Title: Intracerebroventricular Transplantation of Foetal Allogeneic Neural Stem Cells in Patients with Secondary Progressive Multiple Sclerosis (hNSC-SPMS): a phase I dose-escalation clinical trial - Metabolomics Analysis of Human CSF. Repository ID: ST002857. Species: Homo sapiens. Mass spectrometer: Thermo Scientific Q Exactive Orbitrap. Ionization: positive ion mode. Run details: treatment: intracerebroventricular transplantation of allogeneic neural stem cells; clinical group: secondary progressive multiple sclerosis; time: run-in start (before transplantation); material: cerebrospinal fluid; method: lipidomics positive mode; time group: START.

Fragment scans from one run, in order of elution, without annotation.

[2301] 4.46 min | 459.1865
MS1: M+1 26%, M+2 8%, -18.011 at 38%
60.088 59
94.867 80
168.872 77
228.159 84
295.679 87
301.113 74
417.170 100

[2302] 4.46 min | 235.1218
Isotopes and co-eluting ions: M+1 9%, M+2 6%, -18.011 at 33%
56.903 84
93.955 100
98.094 98
113.901 99
166.011 92

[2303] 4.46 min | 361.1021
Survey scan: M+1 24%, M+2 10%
66.908 37
190.874 51
275.964 55
277.008 100
313.063 46

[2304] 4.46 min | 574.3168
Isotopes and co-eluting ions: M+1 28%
67.680 62
68.704 60
92.155 100
159.636 85
177.456 73
345.136 68
350.633 74
399.897 79

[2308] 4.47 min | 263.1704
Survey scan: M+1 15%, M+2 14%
77.035 3
101.009 8
119.019 98
137.030 72
143.055 4
158.015 4
160.046 7
161.040 27
161.066 100
178.056 4
179.051 20
179.076 92
203.112 5

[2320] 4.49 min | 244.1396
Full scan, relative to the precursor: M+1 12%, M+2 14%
65.922 3
101.009 7
119.019 100
137.029 76
142.035 51
160.046 37
161.041 12
161.066 75
179.076 57

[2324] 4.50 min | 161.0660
50.374 53
50.673 52
51.218 56
60.280 72
66.643 72
74.772 64
92.161 72
97.048 68
133.812 77
148.020 100

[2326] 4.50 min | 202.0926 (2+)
54.667 4
79.026 5
80.312 4
88.649 5
95.685 5
99.144 5
119.019 11
126.222 5
136.045 8
137.030 5
142.035 22
160.046 100
178.056 86
204.785 5

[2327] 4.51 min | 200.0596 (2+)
55.461 6
61.504 5
63.105 6
67.879 6
98.976 67
114.983 9
116.986 76
132.994 11
134.996 100
135.033 8
145.615 7
153.007 35
176.983 29
197.997 7

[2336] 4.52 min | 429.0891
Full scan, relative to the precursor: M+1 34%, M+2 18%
50.321 66
50.738 61
54.377 69
91.058 100
93.769 71
105.171 77
113.685 68
167.056 98
404.031 77

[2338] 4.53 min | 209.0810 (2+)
107.050 8
135.080 100
149.023 26
167.055 12

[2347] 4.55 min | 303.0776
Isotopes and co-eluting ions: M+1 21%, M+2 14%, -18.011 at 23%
51.488 68
52.736 84
54.323 73
56.445 77
74.842 85
75.339 68
86.080 74
113.641 100
152.118 83

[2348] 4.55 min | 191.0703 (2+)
107.049 9
135.080 26
149.023 100
167.056 9

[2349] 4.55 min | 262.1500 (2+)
51.520 3
55.084 3
74.634 4
87.421 4
93.699 4
142.035 8
150.026 4
160.045 100
178.056 64
216.932 4

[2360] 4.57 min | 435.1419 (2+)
55.902 47
63.648 41
77.755 42
96.343 45
127.278 57
129.209 62
311.681 56
361.149 100
399.164 98
417.175 92

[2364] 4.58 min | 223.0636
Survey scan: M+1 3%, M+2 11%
51.022 33
73.304 33
75.001 35
79.577 34
87.561 34
104.186 35
105.714 35
133.352 35
139.593 39
153.472 34
172.750 35
185.417 41
223.064 100

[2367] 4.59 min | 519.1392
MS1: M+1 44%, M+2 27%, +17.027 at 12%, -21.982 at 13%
63.891 34
83.918 41
92.924 43
161.826 41
163.895 42
299.061 100
348.008 49
409.059 47

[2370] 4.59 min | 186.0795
73.881 24
89.092 25
121.017 100
139.027 70
162.043 33
163.064 37

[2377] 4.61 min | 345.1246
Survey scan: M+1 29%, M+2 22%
67.072 7
120.157 7
261.030 100
285.298 10

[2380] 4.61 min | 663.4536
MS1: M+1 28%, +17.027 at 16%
59.926 59
202.028 74
205.954 81
434.781 75
540.460 100
614.828 80

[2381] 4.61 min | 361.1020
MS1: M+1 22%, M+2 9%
126.857 48
172.076 46
237.236 47
277.007 100

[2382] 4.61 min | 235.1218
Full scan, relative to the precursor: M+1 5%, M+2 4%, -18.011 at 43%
55.277 72
55.724 70
55.921 70
58.578 83
61.559 89
63.980 81
64.855 72
121.673 90
139.708 100
141.578 93

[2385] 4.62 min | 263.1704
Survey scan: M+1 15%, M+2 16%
58.069 3
70.072 4
88.114 4
101.009 8
119.019 99
137.030 77
160.047 4
161.040 30
161.066 100
179.051 21
179.076 81
203.113 7
221.124 5

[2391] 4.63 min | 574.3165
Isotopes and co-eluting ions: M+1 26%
90.979 94
142.964 86
155.173 91
191.048 100
427.295 94

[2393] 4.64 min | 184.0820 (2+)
57.369 4
82.879 3
86.332 4
88.639 3
90.887 3
92.485 4
101.009 10
119.019 100
137.030 67
142.035 41
160.045 21
161.041 6
161.066 8
179.076 8

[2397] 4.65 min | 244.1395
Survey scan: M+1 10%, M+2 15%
101.009 11
101.951 4
104.992 4
119.019 100
137.029 63
142.035 63
160.046 34
161.041 12
161.066 88
179.051 6
179.076 70
184.082 5
239.142 4

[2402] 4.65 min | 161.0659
55.776 81
56.429 88
56.432 79
70.197 79
83.086 87
86.149 90
110.350 98
127.182 100
137.030 92

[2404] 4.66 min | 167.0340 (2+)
51.778 3
70.002 3
73.666 4
73.923 4
91.339 4
130.069 4
149.023 100

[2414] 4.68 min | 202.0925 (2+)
59.005 5
65.758 4
68.317 4
119.019 13
120.773 5
136.046 9
137.030 9
142.035 19
160.045 100
178.056 87

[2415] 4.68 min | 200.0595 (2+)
56.621 6
56.966 7
63.246 7
83.669 7
98.976 62
114.983 10
116.986 97
134.997 100
153.008 45
153.966 9
158.972 9
171.593 8
176.983 35

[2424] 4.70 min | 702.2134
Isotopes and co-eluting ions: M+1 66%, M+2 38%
53.893 62
54.257 65
62.635 74
92.204 100
113.293 84
150.258 95
250.521 84

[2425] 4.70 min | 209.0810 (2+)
107.050 8
135.080 100
149.023 26
167.055 8

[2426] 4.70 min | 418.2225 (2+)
74.305 10
88.310 9
112.552 9
113.125 9
117.055 34
135.081 41
147.183 9
152.816 10
185.231 9
186.813 9
191.107 100
209.117 70
267.805 10
278.531 10

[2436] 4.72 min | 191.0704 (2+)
107.050 4
135.080 30
149.023 100
167.055 9

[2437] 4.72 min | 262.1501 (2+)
50.930 4
61.423 4
69.227 4
78.297 4
142.035 13
160.045 100
178.056 53
184.683 4
244.408 5
253.608 4

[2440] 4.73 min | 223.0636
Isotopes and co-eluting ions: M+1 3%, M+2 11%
62.052 20
97.402 20
155.469 22
169.385 20
196.309 20
223.063 100

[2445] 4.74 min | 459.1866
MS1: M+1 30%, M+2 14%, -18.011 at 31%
79.042 73
87.867 66
141.952 74
361.149 75
417.175 100

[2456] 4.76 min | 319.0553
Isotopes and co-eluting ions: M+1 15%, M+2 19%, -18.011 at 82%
66.543 78
77.534 79
125.775 100
134.732 89

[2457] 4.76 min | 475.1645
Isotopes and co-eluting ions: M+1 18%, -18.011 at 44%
50.714 38
57.729 43
62.172 45
174.709 54
185.634 54
210.348 65
341.105 65
415.139 100

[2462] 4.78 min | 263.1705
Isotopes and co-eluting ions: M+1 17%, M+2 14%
101.008 8
119.019 100
137.030 64
161.040 10
161.066 96
179.054 5
179.076 84
203.113 5

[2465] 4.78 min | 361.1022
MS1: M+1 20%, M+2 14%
98.976 9
134.997 9
155.809 9
240.986 9
258.997 27
277.008 100
277.971 10
295.979 13

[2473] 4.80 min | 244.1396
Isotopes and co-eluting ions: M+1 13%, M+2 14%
101.009 8
119.019 100
137.029 63
142.035 58
160.045 28
161.041 4
161.066 83
179.076 64
184.082 4

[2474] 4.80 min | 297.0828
69.041 13
91.058 31
116.893 13
166.840 15
198.882 13
225.042 22
266.998 33
281.051 41
283.029 100

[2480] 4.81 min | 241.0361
85.974 10
98.976 63
116.986 99
134.996 93
153.007 38
153.044 19
158.012 50
158.973 14
176.023 15
176.983 78
195.054 13
223.063 33
225.043 100
227.864 11

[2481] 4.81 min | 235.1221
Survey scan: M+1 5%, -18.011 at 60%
118.123 100
132.991 71
150.990 94
166.101 50
193.000 61
195.224 60

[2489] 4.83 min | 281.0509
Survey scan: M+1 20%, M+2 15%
60.023 64
76.903 76
104.015 78
104.993 100
252.002 83

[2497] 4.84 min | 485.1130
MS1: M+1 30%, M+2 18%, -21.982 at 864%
52.835 63
54.170 70
64.389 84
94.736 82
108.644 96
132.639 78
155.567 88
160.821 95
172.713 100
182.730 79

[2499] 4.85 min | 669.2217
59.061 100
112.007 45
118.911 43
277.741 46
285.818 45
300.315 47
521.152 51
623.682 50
628.945 56

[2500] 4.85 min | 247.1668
95.940 9
104.993 26
124.087 100
142.090 10
164.977 10

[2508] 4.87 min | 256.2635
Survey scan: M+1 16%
50.100 12
51.665 12
56.444 17
59.353 11
63.528 14
70.180 13
72.776 14
88.288 13
99.820 15
100.962 14
176.363 17
246.465 15
256.263 100

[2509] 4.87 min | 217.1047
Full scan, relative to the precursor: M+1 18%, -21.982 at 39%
57.280 12
67.672 12
213.686 16
217.104 100

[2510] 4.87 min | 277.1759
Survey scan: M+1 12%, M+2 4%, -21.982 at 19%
130.087 38
174.113 100
250.045 27
277.175 64

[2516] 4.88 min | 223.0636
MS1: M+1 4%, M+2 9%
65.076 9
132.109 11
181.822 11
205.028 11
206.816 12
207.033 22
223.063 100

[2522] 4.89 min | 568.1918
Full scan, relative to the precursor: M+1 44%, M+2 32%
70.644 87
74.105 77
86.257 81
94.076 90
148.713 86
474.445 100

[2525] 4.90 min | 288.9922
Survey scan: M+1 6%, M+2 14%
53.165 40
54.599 37
59.035 35
64.978 100
70.831 36
73.618 47
82.653 42
91.602 44
126.813 44
148.520 48

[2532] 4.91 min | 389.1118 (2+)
50.682 59
53.330 65
53.636 64
73.457 64
74.246 69
135.664 74
299.063 100
384.368 81

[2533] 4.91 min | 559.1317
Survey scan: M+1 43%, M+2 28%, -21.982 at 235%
95.875 67
135.889 73
427.880 80
451.179 74
532.795 92
543.836 91
559.128 100

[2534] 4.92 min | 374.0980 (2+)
63.424 20
84.840 23
91.058 100
92.057 22
115.189 23
224.392 25
287.004 27
288.007 34
358.069 26

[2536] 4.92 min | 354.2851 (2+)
53.738 17
55.774 17
62.452 20
88.663 20
101.097 19
103.076 100
146.674 24
366.907 24

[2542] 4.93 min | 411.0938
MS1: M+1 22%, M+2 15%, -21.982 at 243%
54.590 72
57.134 70
58.383 81
58.976 79
90.352 93
93.574 89
114.483 87
115.856 100
123.741 100
129.581 95
157.111 90
182.487 98

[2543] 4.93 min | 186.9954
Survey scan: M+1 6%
50.016 15
104.993 100
145.098 24

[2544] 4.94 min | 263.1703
64.980 13
119.019 100
137.030 62
161.066 94
179.077 63
260.309 15

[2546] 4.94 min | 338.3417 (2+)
57.188 8
58.132 8
74.114 12
209.749 11
299.062 100

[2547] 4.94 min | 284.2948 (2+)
59.606 36
60.577 34
68.071 32
107.826 37
120.882 34
148.720 36
154.094 39
224.064 74
225.045 36
226.045 100
237.573 33
260.974 35
263.769 39
284.295 78

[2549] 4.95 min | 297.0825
63.085 9
81.933 9
91.058 21
123.866 10
161.908 10
177.012 12
225.042 14
256.262 17
267.000 13
281.051 29
283.031 100

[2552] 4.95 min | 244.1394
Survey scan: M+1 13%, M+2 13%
69.091 7
119.019 100
137.029 64
142.035 65
160.046 34
161.066 75
179.076 67

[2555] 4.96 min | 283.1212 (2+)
54.491 4
99.116 5
100.559 4
101.582 6
105.737 5
120.653 5
223.063 49
225.043 100
227.023 11
246.240 6
301.060 7

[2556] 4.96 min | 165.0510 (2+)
56.187 9
58.230 10
63.278 9
98.004 9
119.019 86
124.146 11
137.029 34
142.035 100
160.045 44

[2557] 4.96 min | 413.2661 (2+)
57.735 71
62.955 71
63.846 85
77.700 87
85.666 81
85.996 80
98.442 100
101.211 81
111.351 80
122.781 79
135.939 97
170.895 91
196.316 83
370.746 100

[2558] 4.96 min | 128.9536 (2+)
50.605 3
55.714 3
62.983 27
66.156 3
68.928 3
78.138 3
86.061 13
86.097 32
88.113 6
117.974 4
128.954 100
138.792 3
140.761 3
146.076 4

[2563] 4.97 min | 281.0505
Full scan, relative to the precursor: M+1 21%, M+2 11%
56.698 83
56.781 75
59.949 70
66.396 90
111.674 82
119.588 90
121.691 89
179.202 92
195.145 100
198.428 95

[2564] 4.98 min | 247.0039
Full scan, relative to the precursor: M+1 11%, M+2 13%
71.425 24
104.992 80
124.087 100
173.523 26

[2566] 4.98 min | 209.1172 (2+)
50.987 3
84.507 4
104.540 4
112.142 4
124.286 4
135.081 39
149.023 17
149.045 8
167.055 100
169.034 7
178.339 3
185.353 4
194.928 4
209.118 6

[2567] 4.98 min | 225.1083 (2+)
61.587 8
101.009 10
112.814 9
119.019 56
132.469 8
137.029 41
142.035 100
160.045 52
161.066 41
179.076 37
183.484 8
208.790 9
227.040 66
248.120 11

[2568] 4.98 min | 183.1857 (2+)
66.961 19
70.513 21
71.086 39
73.576 21
84.828 23
85.642 22
86.097 35
109.084 24
130.342 25
133.192 23
160.045 34
183.185 100

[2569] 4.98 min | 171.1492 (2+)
50.770 25
52.589 24
55.055 33
68.831 29
72.045 49
75.158 30
89.072 100
90.444 31
103.514 35
105.076 30
114.149 29
171.150 100

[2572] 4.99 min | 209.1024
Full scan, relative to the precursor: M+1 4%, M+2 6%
60.012 3
61.072 3
61.076 3
135.080 36
148.179 4
149.023 17
149.045 10
167.055 100
209.101 7

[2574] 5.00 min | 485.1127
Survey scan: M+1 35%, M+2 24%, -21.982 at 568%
71.890 61
265.806 84
325.978 79
485.112 100

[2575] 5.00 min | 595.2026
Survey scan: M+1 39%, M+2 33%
50.662 51
53.865 46
59.061 100
59.854 56
70.363 46
98.506 62
141.559 60
196.476 52
209.325 55
359.391 55
507.101 67

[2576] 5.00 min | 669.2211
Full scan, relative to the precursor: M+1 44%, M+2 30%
59.061 100
131.886 69
264.310 74
294.246 69
332.962 81
453.461 86
514.471 87
